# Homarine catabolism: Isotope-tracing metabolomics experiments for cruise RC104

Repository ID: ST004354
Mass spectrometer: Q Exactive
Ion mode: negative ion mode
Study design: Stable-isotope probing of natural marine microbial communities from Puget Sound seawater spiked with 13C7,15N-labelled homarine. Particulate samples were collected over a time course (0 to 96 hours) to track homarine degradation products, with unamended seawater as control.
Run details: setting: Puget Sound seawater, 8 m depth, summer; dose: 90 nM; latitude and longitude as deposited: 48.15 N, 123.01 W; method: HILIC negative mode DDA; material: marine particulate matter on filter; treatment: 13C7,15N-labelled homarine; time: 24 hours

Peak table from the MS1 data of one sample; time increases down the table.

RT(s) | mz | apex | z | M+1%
725 | 80.0105 | 3.8e4 | - | -
725 | 244.9032 | 2.3e4 | - | -
725 | 160.9534 | 1.5e4 | - | -
725 | 92.9661 | 1.2e4 | - | -
726 | 214.9332 | 3.5e4 | - | -
726 | 61.0028 | 1.6e4 | - | -
726 | 362.8548 | 1.5e4 | - | -
727 | 164.9385 | 6.8e4 | - | -
727 | 280.9054 | 4.0e4 | - | -
727 | 172.9163 | 3.1e4 | - | -
727 | 328.8793 | 3.0e4 | - | -
727 | 145.0496 | 3.0e4 | - | -
727 | 188.0556 | 2.8e4 | - | -
727 | 235.9042 | 1.7e4 | - | -
727 | 166.0283 | 1.6e4 | - | -
727 | 267.9000 | 1.6e4 | - | -
727 | 149.9617 | 1.5e4 | - | -
729 | 105.0446 | 6.3e4 | - | -
729 | 131.0352 | 5.7e4 | - | -
729 | 130.0399 | 4.9e4 | - | -
729 | 212.1309 | 4.0e4 | - | -
729 | 61.0361 | 3.4e4 | - | -
729 | 290.8662 | 1.7e4 | - | -
729 | 150.9585 | 1.7e4 | - | -
729 | 202.0728 | 1.5e4 | - | -
730 | 256.8903 | 8.6e4 | - | -
730 | 262.9073 | 6.1e4 | - | -
730 | 90.9323 | 2.6e4 | - | -
731 | 222.9296 | 2.5e4 | - | -
731 | 196.9351 | 2.3e4 | - | -
731 | 201.9278 | 1.5e4 | - | -
731 | 238.9073 | 1.5e4 | - | -
731 | 97.9719 | 1.2e4 | - | -
733 | 61.1150 | 9.6e4 | - | -
733 | 211.2794 | 5.4e4 | - | -
733 | 206.9519 | 1.3e4 | - | -
734 | 94.9630 | 3.7e4 | - | -
734 | 239.1398 | 1.6e4 | - | -
734 | 407.9145 | 1.6e4 | - | -
735 | 273.9922 | 1.9e4 | - | -
735 | 61.0027 | 1.8e4 | - | -
735 | 61.0258 | 1.6e4 | - | -
736 | 104.0340 | 5.6e4 | - | -
736 | 307.9678 | 3.2e4 | - | -
736 | 187.0617 | 1.8e4 | - | -
736 | 299.9864 | 1.4e4 | - | -
736 | 107.0368 | 1.2e4 | - | -
738 | 149.0485 | 8.2e4 | - | -
738 | 248.0095 | 2.0e4 | - | -
738 | 119.0239 | 1.3e4 | - | -
738 | 214.0333 | 1.2e4 | - | -
739 | 82.0285 | 1.0e5 | - | -
739 | 68.0129 | 1.0e5 | - | -
739 | 136.0506 | 9.9e4 | - | -
739 | 133.0509 | 9.1e4 | - | -
739 | 65.0132 | 8.8e4 | - | -
739 | 123.0552 | 8.0e4 | - | -
739 | 122.0348 | 7.9e4 | - | -
739 | 134.0349 | 7.8e4 | - | -
739 | 120.0555 | 7.7e4 | - | -
739 | 105.0446 | 7.2e4 | - | -
739 | 95.0238 | 7.1e4 | - | -
739 | 111.0552 | 6.4e4 | - | -
739 | 131.0352 | 6.1e4 | - | -
739 | 107.0238 | 6.0e4 | - | -
739 | 97.0395 | 5.6e4 | - | -
739 | 118.0399 | 5.4e4 | - | -
739 | 124.0505 | 5.3e4 | - | -
739 | 159.0667 | 5.3e4 | - | -
739 | 65.9972 | 4.9e4 | - | -
739 | 171.0668 | 4.7e4 | - | -
739 | 74.0235 | 4.4e4 | - | -
739 | 208.0167 | 4.3e4 | - | -
739 | 175.0618 | 4.3e4 | - | -
739 | 181.0134 | 4.2e4 | - | -
739 | 125.0345 | 4.1e4 | - | -
739 | 108.0191 | 3.9e4 | - | -
739 | 186.0778 | 3.8e4 | - | -
739 | 90.0085 | 3.7e4 | - | -
739 | 177.0774 | 3.6e4 | - | -
739 | 93.0082 | 3.4e4 | - | -
739 | 138.0662 | 3.4e4 | - | -
739 | 162.0664 | 3.3e4 | - | -
739 | 66.0085 | 3.3e4 | - | -
739 | 108.0555 | 3.0e4 | - | -
739 | 144.0557 | 2.9e4 | - | -
739 | 134.0712 | 2.6e4 | - | -
739 | 146.0712 | 2.5e4 | - | -
739 | 116.0241 | 2.2e4 | - | -
739 | 152.0456 | 2.2e4 | - | -
739 | 96.0554 | 2.2e4 | - | -
739 | 198.0781 | 2.1e4 | - | -
739 | 173.0823 | 1.7e4 | - | -
739 | 160.0507 | 1.7e4 | - | -
739 | 116.0341 | 1.5e4 | - | -
739 | 332.0430 | 1.3e4 | - | -
741 | 174.0408 | 7.3e4 | - | -
741 | 231.0231 | 5.6e4 | - | -
741 | 186.0251 | 5.0e4 | - | -
741 | 105.0648 | 3.6e4 | - | -
741 | 337.0628 | 2.5e4 | - | -
741 | 343.0766 | 1.6e4 | - | -
741 | 171.0370 | 1.6e4 | - | -
741 | 320.0975 | 1.6e4 | - | -
741 | 104.0551 | 1.4e4 | - | -
742 | 134.0480 | 1.1e5 | - | -
742 | 103.0518 | 6.5e4 | - | -
742 | 169.0239 | 4.3e4 | - | -
742 | 321.0945 | 3.2e4 | - | -
742 | 353.0278 | 3.2e4 | - | -
742 | 275.9713 | 2.7e4 | - | -
742 | 237.0369 | 2.5e4 | - | -
742 | 207.0197 | 2.4e4 | - | -
742 | 212.1229 | 2.0e4 | - | -
742 | 132.0412 | 2.0e4 | - | -
742 | 173.0374 | 2.0e4 | - | -
742 | 133.0446 | 1.9e4 | - | -
742 | 316.0778 | 1.9e4 | - | -
742 | 206.1624 | 1.8e4 | - | -
742 | 157.0108 | 1.6e4 | - | -
742 | 172.0340 | 1.5e4 | - | -
742 | 202.0728 | 1.5e4 | - | -
742 | 104.0615 | 1.4e4 | - | -
742 | 133.0396 | 1.4e4 | - | -
742 | 154.0629 | 1.3e4 | - | -
742 | 119.0603 | 1.3e4 | - | -
743 | 106.0682 | 7.1e4 | - | -
743 | 331.0459 | 3.7e4 | - | -
743 | 212.1327 | 3.0e4 | - | -
743 | 136.8619 | 2.4e4 | - | -
743 | 203.0061 | 2.0e4 | - | -
743 | 61.0141 | 1.7e4 | - | -
743 | 315.0685 | 1.5e4 | - | -
743 | 137.0234 | 1.5e4 | - | -
743 | 267.9751 | 1.5e4 | - | -
743 | 358.0446 | 1.3e4 | - | -
745 | 315.0810 | 6.6e4 | 1 | 17
745 | 129.0311 | 5.5e4 | - | -
745 | 173.0438 | 4.0e4 | - | -
745 | 61.9980 | 3.1e4 | - | -
745 | 202.9998 | 2.0e4 | - | -
745 | 212.0265 | 1.7e4 | - | -
745 | 232.0316 | 1.5e4 | - | -
745 | 337.0504 | 1.3e4 | - | -
745 | 108.9362 | 1.3e4 | - | -
746 | 103.0581 | 5.4e4 | - | -
746 | 169.0303 | 2.4e4 | - | -
746 | 359.0420 | 2.3e4 | - | -
746 | 61.0255 | 1.9e4 | - | -
747 | 212.0184 | 3.7e4 | - | -
747 | 259.9937 | 2.3e4 | - | -
747 | 184.0010 | 2.3e4 | - | -
748 | 141.0003 | 7.2e4 | - | -
748 | 61.0165 | 2.4e4 | - | -
749 | 241.9956 | 5.6e4 | - | -
749 | 129.0312 | 3.1e4 | - | -
749 | 160.9533 | 1.3e4 | - | -
751 | 503.1617 | 2.8e4 | - | -
751 | 187.0241 | 2.3e4 | - | -
752 | 208.0196 | 4.9e4 | - | -
752 | 131.0339 | 3.8e4 | - | -
752 | 159.0289 | 3.2e4 | - | -
752 | 147.0288 | 3.0e4 | - | -
752 | 143.9146 | 1.8e4 | - | -
752 | 248.9730 | 1.3e4 | - | -
753 | 120.0555 | 6.8e4 | - | -
753 | 161.0446 | 4.3e4 | - | -
753 | 171.0668 | 4.2e4 | - | -
753 | 160.0606 | 3.8e4 | - | -
753 | 226.0179 | 3.1e4 | - | -
753 | 127.8962 | 1.3e4 | - | -
755 | 199.1696 | 1.6e4 | - | -
755 | 154.0864 | 1.6e4 | - | -
755 | 78.9577 | 1.3e4 | - | -
756 | 174.0875 | 1.9e4 | - | -
757 | 61.1148 | 5.8e4 | - | -
757 | 131.0815 | 1.9e4 | - | -
758 | 193.0711 | 5.3e4 | - | -
760 | 182.0580 | 1.7e4 | - | -
761 | 190.9179 | 5.9e4 | - | -
761 | 101.9796 | 1.7e4 | - | -
763 | 244.0589 | 2.4e4 | - | -
764 | 105.0446 | 1.1e5 | - | -
764 | 148.0506 | 1.1e5 | - | -
764 | 136.0506 | 1.0e5 | - | -
764 | 120.0556 | 9.7e4 | - | -
764 | 123.0552 | 8.9e4 | - | -
764 | 122.0348 | 8.5e4 | - | -
764 | 121.0508 | 8.4e4 | - | -
764 | 68.0129 | 7.7e4 | - | -
764 | 131.0352 | 7.6e4 | - | -
764 | 163.0617 | 7.2e4 | - | -
764 | 118.0399 | 6.8e4 | - | -
764 | 130.0400 | 6.8e4 | - | -
764 | 150.0663 | 6.6e4 | - | -
764 | 171.0668 | 6.4e4 | - | -
764 | 107.0239 | 5.9e4 | - | -
764 | 110.0347 | 5.8e4 | - | -
764 | 133.0509 | 5.5e4 | - | -
764 | 65.0132 | 5.4e4 | - | -
